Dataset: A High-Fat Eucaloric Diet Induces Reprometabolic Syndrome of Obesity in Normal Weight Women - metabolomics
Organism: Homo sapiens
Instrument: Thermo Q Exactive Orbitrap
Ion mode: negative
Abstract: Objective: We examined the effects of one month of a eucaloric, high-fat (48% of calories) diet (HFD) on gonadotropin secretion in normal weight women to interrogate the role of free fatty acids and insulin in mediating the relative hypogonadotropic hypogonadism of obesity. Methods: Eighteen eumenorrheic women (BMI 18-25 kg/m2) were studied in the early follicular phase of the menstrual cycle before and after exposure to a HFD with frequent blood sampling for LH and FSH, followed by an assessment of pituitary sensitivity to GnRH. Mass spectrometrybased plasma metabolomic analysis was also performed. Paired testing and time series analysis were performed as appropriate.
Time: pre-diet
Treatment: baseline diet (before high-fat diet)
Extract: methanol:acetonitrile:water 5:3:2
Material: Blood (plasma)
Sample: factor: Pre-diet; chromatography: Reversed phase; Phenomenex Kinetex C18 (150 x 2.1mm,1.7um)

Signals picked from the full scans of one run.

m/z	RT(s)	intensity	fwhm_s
147.067	72	1.3e4	34
88.003	72	7.8e4	39
79.956	72	4.1e4	15
174.961	72	3.0e4	32
177.967	72	2.6e4	40
159.040	72	2.6e4	42
108.027	72	1.4e4	34
131.035	73	1.4e4	2
218.997	74	2.3e4	8
187.013	74	3.8e4	8
116.933	74	2.4e4	18
80.000	74	1.7e4	13
187.018	74	1.4e4	13
211.919	74	1.4e4	40
90.018	75	7.4e4	38
186.998	75	3.6e4	15
236.971	75	2.0e4	35
179.882	75	1.4e4	12
149.060	75	4.7e4	13
186.999	75	2.7e4	3
154.025	75	2.1e4	25
207.077	75	1.7e4	14
153.041	75	1.3e4	16
131.035	77	2.1e4	5
87.027	77	1.9e4	36
108.055	77	1.4e4	17
130.013	78	2.1e4	41
66.008	79	2.7e4	49
134.046	80	1.5e4	33
290.894	80	1.4e4	6
173.957	82	1.8e5	40
272.884	82	7.6e4	9
158.938	82	6.1e4	38
167.046	82	1.9e4	28
155.070	82	1.8e4	27
136.936	82	1.4e4	35
194.939	82	1.2e5	26
256.846	82	2.7e4	23
126.055	82	1.9e4	13
273.883	82	1.6e4	8
195.939	82	1.5e4	9
131.035	82	1.4e4	4
234.898	82	1.4e4	9
156.920	83	9.6e4	15
138.909	83	6.0e4	9
83.026	83	1.7e4	8
314.928	83	1.6e4	26
200.910	83	1.5e4	15
178.962	83	4.9e4	8
254.907	83	2.3e4	15
178.902	84	7.6e4	4
174.920	84	2.5e4	4
136.969	84	1.8e4	9
156.954	84	1.6e5	4
188.939	84	1.1e5	3
254.961	84	6.8e4	9
200.944	84	5.0e4	4
122.966	84	4.8e4	3
166.957	84	3.8e4	3
294.904	84	3.7e4	2
222.927	84	3.4e4	3
234.932	84	2.8e4	4
154.935	84	2.1e4	9
164.977	84	2.1e4	5
300.912	84	2.0e4	10
182.923	84	1.3e4	2
176.983	85	3.4e5	8
162.959	85	2.5e5	3
184.949	85	2.4e5	3
228.932	85	1.5e5	2
256.927	85	1.3e5	3
240.945	85	1.2e5	6
230.955	85	9.6e4	4
204.970	85	9.5e4	3
206.898	85	9.2e4	4
198.965	85	8.0e4	4
163.967	85	5.3e4	4
180.925	85	5.2e4	3
296.920	85	5.2e4	3
150.961	85	4.9e4	3
270.943	85	4.5e4	2
262.928	85	4.5e4	3
168.972	85	4.4e4	4
144.974	85	4.0e4	3
182.988	85	4.0e4	4
224.942	85	3.8e4	3
208.921	85	3.8e4	3
244.875	85	3.6e4	3
334.897	85	2.9e4	2
308.933	85	2.9e4	3
246.898	85	2.5e4	2
220.913	85	2.4e4	4
272.922	85	2.4e4	2
276.943	85	2.3e4	4
322.949	85	2.2e4	5
177.982	85	2.2e4	6
268.925	85	2.1e4	2
164.956	85	2.1e4	6
178.980	85	1.8e4	4
362.892	85	1.7e4	2
